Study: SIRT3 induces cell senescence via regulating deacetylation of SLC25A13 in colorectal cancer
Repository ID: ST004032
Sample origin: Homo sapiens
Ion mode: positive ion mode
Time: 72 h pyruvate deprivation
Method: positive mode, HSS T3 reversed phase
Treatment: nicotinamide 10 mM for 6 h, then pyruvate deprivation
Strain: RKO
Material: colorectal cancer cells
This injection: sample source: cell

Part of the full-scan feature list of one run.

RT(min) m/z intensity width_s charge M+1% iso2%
13.36 724.485 4.0e5 7 - - -
13.36 856.578 4.0e5 7 - - -
13.36 712.521 3.9e5 10 - - -
13.36 374.287 3.6e5 11 - - -
13.36 700.485 3.5e5 5 - - -
13.37 373.294 1.9e6 60 - - -
13.37 798.535 1.8e6 6 1 50 18
13.37 766.568 1.8e6 5 1 40 -
13.37 614.480 1.6e6 7 1 37 26
13.37 738.536 1.5e6 5 1 44 -
13.37 802.530 1.0e6 6 1 56 -
13.37 828.546 7.2e5 5 1 49 -
13.37 824.553 6.0e5 6 1 67 -
13.37 818.600 5.5e5 5 1 33 -
13.37 793.588 5.1e5 9 - - -
13.37 726.536 4.1e5 9 - - -
13.37 840.582 3.7e5 3 1 60 -
13.37 591.384 3.5e5 7 - - -
13.39 570.455 3.2e6 5 1 29 -
13.39 660.400 1.1e6 4 1 32 -
13.39 702.536 5.8e5 14 - - -
13.39 138.102 5.0e5 15 - - -
13.39 84.620 4.5e5 12 - - -
13.39 820.615 3.7e5 8 - - -
13.39 776.553 3.5e5 11 - - -
13.40 228.231 5.1e6 5 1 14 -
13.40 482.403 4.7e6 6 1 26 -
13.40 526.429 4.2e6 5 1 30 6
13.40 297.289 4.0e6 5 1 17 -
13.40 331.261 9.4e5 4 - - -
13.40 680.477 8.8e5 8 1 45 -
13.40 378.332 8.3e5 5 - - -
13.40 721.552 3.5e5 9 - - -
13.42 438.377 4.0e6 6 1 25 -
13.42 125.090 3.9e6 11 - - -
13.42 394.351 3.0e6 6 1 24 -
13.42 350.325 1.8e6 5 1 23 -
13.42 137.107 1.1e6 17 - - -
13.42 411.381 5.5e5 5 - - -
13.42 174.127 3.9e5 6 - - -
13.42 124.082 3.8e5 13 - - -
13.43 161.107 3.3e6 81 1 11 -
13.43 358.275 3.1e6 7 - - -
13.43 376.317 2.5e6 4 - - -
13.43 356.350 1.8e6 5 - - -
13.43 357.298 1.7e6 7 - - -
13.43 663.449 1.2e6 5 1 44 -
13.43 326.340 7.8e5 5 - - -
13.43 763.591 6.8e5 9 - - -
13.43 151.122 3.7e5 15 - - -
13.43 124.083 3.5e5 7 - - -
13.45 330.244 1.3e6 5 - - -
13.45 312.324 1.1e6 4 - - -
13.45 416.153 8.2e5 8 - - -
13.47 109.022 4.4e6 3 - - -
13.47 212.142 1.3e6 4 - - -
13.47 745.552 9.4e5 13 - - -
13.48 112.518 5.7e6 3 - - -
13.48 100.510 5.5e6 3 - - -
13.48 125.986 5.1e6 3 - - -
13.48 99.531 4.7e6 3 - - -
13.48 208.038 4.5e6 3 - - -
13.48 259.630 4.3e6 3 - - -
13.48 534.225 4.2e6 5 1 47 -
13.48 178.990 3.9e6 9 - - -
13.48 255.644 3.8e6 3 - - -
13.48 508.337 3.6e6 5 1 25 -
13.48 330.914 3.5e6 3 - - -
13.48 201.975 3.5e6 6 - - -
13.48 546.353 3.1e6 4 - - -
13.48 339.287 3.1e6 5 1 24 -
13.48 538.220 3.0e6 3 - - -
13.48 524.368 2.6e6 5 1 23 -
13.48 92.504 2.2e6 3 - - -
13.48 446.733 2.2e6 3 2 36 -
13.48 91.009 2.1e6 3 - - -
13.48 130.034 2.0e6 3 - - -
13.48 327.917 1.9e6 3 - - -
13.48 211.009 1.7e6 3 - - -
13.48 167.985 1.7e6 3 - - -
13.48 282.278 1.7e6 6 - - -
13.48 195.019 1.6e6 3 - - -
13.48 266.626 1.6e6 3 - - -
13.48 180.044 1.5e6 3 - - -
13.48 703.571 1.5e6 5 - - -
13.48 203.970 1.4e6 5 - - -
13.48 707.537 1.2e6 14 - - -
13.48 195.008 1.1e6 5 - - -
13.48 123.040 1.0e6 10 - - -
13.48 82.537 8.5e5 3 - - -
13.48 100.014 7.9e5 4 - - -
13.48 174.956 7.2e5 4 - - -
13.48 720.548 6.9e5 12 - - -
13.48 468.306 6.7e5 3 - - -
13.49 836.539 5.0e6 4 1 44 -
13.49 163.990 4.5e6 5 - - -
13.49 265.251 3.9e6 3 - - -
13.49 507.266 3.5e6 3 - - -
13.49 97.991 3.3e6 13 - - -
13.49 166.990 3.2e6 14 - - -
13.49 198.016 3.2e6 5 - - -
13.49 108.023 2.9e6 6 - - -
13.49 193.006 2.9e6 9 - - -
13.49 120.527 2.4e6 2 - - -
13.49 239.236 2.3e6 3 - - -
13.49 108.517 2.2e6 3 - - -
13.49 295.635 1.8e6 7 2 31 -
13.49 221.011 1.7e6 8 - - -
13.49 491.183 1.6e6 6 - - -
13.49 308.643 1.5e6 3 - - -
13.49 160.983 1.4e6 8 - - -
13.49 203.021 1.4e6 5 - - -
13.49 200.012 1.3e6 5 - - -
13.49 313.272 1.2e6 4 - - -
13.49 331.282 1.2e6 4 - - -
13.49 243.001 1.2e6 5 - - -
13.49 462.296 1.1e6 4 - - -
13.49 187.999 1.0e6 9 - - -
13.49 287.132 9.8e5 6 - - -
13.49 788.540 9.5e5 3 - - -
13.49 530.321 8.2e5 6 - - -
13.49 131.022 8.2e5 4 - - -
13.49 625.516 8.1e5 5 - - -
13.49 520.337 7.0e5 4 - - -
13.51 115.964 3.7e6 10 - - -
13.51 125.529 2.5e6 14 - - -
13.51 445.733 2.0e6 6 - - -
13.51 296.145 2.0e6 8 - - -
13.51 110.016 1.9e6 4 - - -
13.51 117.959 1.7e6 9 - - -
13.51 166.982 1.2e6 12 - - -
13.51 129.958 1.2e6 14 - - -
13.51 269.981 8.7e5 4 - - -
13.51 202.508 6.7e5 19 - - -
13.51 82.053 5.8e5 15 - - -
13.52 242.034 3.4e6 44 - - -
13.52 287.638 3.3e6 8 2 26 -
13.52 180.021 2.3e6 11 - - -
13.52 275.121 2.2e6 8 2 47 -
13.52 97.969 2.0e6 14 - - -
13.52 90.008 2.0e6 3 - - -
13.52 407.754 1.9e6 8 2 66 -
13.52 179.985 1.7e6 8 - - -
13.52 107.517 1.3e6 16 - - -
13.52 136.999 1.2e6 11 - - -
13.52 166.954 1.2e6 10 - - -
13.52 281.632 9.0e5 4 - - -
13.52 281.140 8.3e5 8 - - -
13.52 90.007 7.5e5 3 - - -
13.52 110.060 6.0e5 3 - - -
13.52 179.014 5.4e5 3 - - -
13.54 170.984 2.2e6 14 - - -
13.54 109.524 1.8e6 15 - - -
13.54 227.982 1.6e6 54 - - -
13.54 317.578 1.1e6 4 - - -
13.54 167.981 1.1e6 43 - - -
13.54 137.987 9.3e5 12 - - -
13.54 109.982 8.8e5 5 - - -
13.54 393.738 8.0e5 4 - - -
13.54 81.045 7.1e5 21 - - -
13.54 110.013 6.2e5 8 - - -
13.55 180.989 4.7e6 16 - - -
13.55 154.982 1.4e6 6 - - -
13.55 305.246 9.2e5 10 - - -
13.55 406.746 6.5e5 7 - - -
13.55 158.002 6.1e5 19 - - -
13.55 211.003 5.5e5 11 - - -
13.55 122.964 4.8e5 5 - - -
13.56 99.014 4.3e6 16 - - -
13.56 90.009 2.2e6 10 - - -
13.56 140.951 1.2e6 20 - - -
13.56 234.955 9.9e5 18 - - -
13.56 183.985 9.5e5 15 - - -
13.56 145.985 6.4e5 14 - - -
13.56 125.090 4.8e5 6 - - -
13.56 222.015 4.8e5 8 - - -
13.56 126.030 4.0e5 8 - - -
13.58 110.518 4.7e6 15 - - -
13.58 110.520 4.7e6 15 - - -
13.58 267.124 4.4e6 10 - - -
13.58 155.990 4.1e6 19 1 17 -
13.58 97.514 4.0e6 18 1 12 -
13.58 181.977 2.7e6 15 1 21 -
13.58 153.010 2.5e6 31 - - -
13.58 111.968 2.3e6 19 - - -
13.58 88.509 2.2e6 15 - - -
13.58 155.986 1.6e6 15 - - -
13.58 99.012 1.5e6 19 - - -
13.58 116.524 1.4e6 8 - - -
13.58 194.021 1.3e6 9 - - -
13.58 167.998 1.3e6 16 - - -
13.58 200.995 1.2e6 12 - - -
13.58 215.978 1.0e6 15 - - -
13.58 119.025 8.5e5 11 - - -
13.58 317.087 7.4e5 6 - - -
13.58 173.000 7.4e5 14 - - -
13.58 156.975 7.3e5 15 - - -
13.58 96.961 6.0e5 16 - - -
13.58 326.919 5.8e5 12 - - -
13.58 196.993 5.4e5 14 - - -
